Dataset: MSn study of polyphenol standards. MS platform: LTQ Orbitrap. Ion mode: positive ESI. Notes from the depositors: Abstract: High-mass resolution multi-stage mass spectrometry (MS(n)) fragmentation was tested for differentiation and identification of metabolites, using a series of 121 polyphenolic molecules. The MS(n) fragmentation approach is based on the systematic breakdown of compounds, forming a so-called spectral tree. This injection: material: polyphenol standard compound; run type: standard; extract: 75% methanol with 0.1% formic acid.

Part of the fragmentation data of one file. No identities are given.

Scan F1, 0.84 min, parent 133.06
118.0413 [1000]
105.0697 [687]
103.0541 [607]
79.0541 [378]
77.0388 [36]
87.0176 [31]
98.8838 [21]
77.9278 [21]
121.8845 [20]
79.8773 [20]
111.9439 [20]

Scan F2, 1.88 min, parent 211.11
196.0882 [1000]
179.0854 [935]
133.0646 [363]
103.0540 [295]
181.1011 [248]
183.0803 [180]
183.1167 [179]
155.0853 [106]
180.0933 [88]
211.1117 [69]
194.0726 [50]
129.0696 [50]
117.0696 [49]
141.0697 [44]
182.0723 [36]
181.0647 [35]
165.0697 [35]
166.0776 [34]
178.0777 [34]
193.1012 [32]
195.0803 [32]
91.0540 [24]

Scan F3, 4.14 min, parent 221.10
206.0727 [1000]
221.0962 [199]
178.0777 [142]
191.0855 [79]
193.1012 [23]
91.0540 [20]

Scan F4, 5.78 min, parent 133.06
118.0412 [1000]
105.0697 [712]
103.0540 [605]
79.0541 [373]
77.0381 [43]
91.0541 [36]
115.0542 [32]
83.8985 [21]
87.0193 [21]
105.8823 [17]
86.1035 [16]
77.9477 [15]

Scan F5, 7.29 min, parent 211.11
196.0883 [1000]
179.0855 [923]
133.0647 [353]
103.0540 [300]
181.1012 [249]
183.1168 [180]
183.0805 [173]
155.0855 [107]
180.0933 [86]
211.1120 [79]
117.0697 [52]
129.0698 [50]
194.0727 [48]
141.0698 [41]
181.0648 [41]
165.0698 [36]
182.0726 [35]
166.0778 [34]
178.0777 [33]
193.1013 [32]
195.0808 [31]
168.0934 [30]

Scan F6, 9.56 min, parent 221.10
206.0727 [1000]
221.0962 [199]
178.0776 [141]
191.0855 [78]
193.1010 [24]
91.0540 [17]

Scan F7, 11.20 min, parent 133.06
118.0412 [1000]
105.0697 [744]
103.0541 [641]
79.0541 [390]
77.0383 [43]
115.0540 [31]
91.8761 [19]
90.0116 [19]
86.9856 [18]
56.8948 [15]

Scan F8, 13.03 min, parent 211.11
196.0883 [1000]
179.0855 [945]
133.0647 [358]
103.0540 [288]
181.1012 [249]
183.0805 [180]
183.1168 [177]
155.0855 [110]
180.0933 [92]
211.1119 [72]
117.0697 [51]
129.0697 [47]
194.0728 [46]
141.0698 [45]
181.0647 [42]
165.0699 [36]
182.0725 [35]
166.0776 [35]
178.0775 [33]
193.1012 [31]
195.0805 [30]
168.0933 [28]

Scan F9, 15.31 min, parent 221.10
206.0728 [1000]
221.0963 [205]
178.0777 [142]
191.0856 [75]
193.1012 [22]
91.0541 [18]
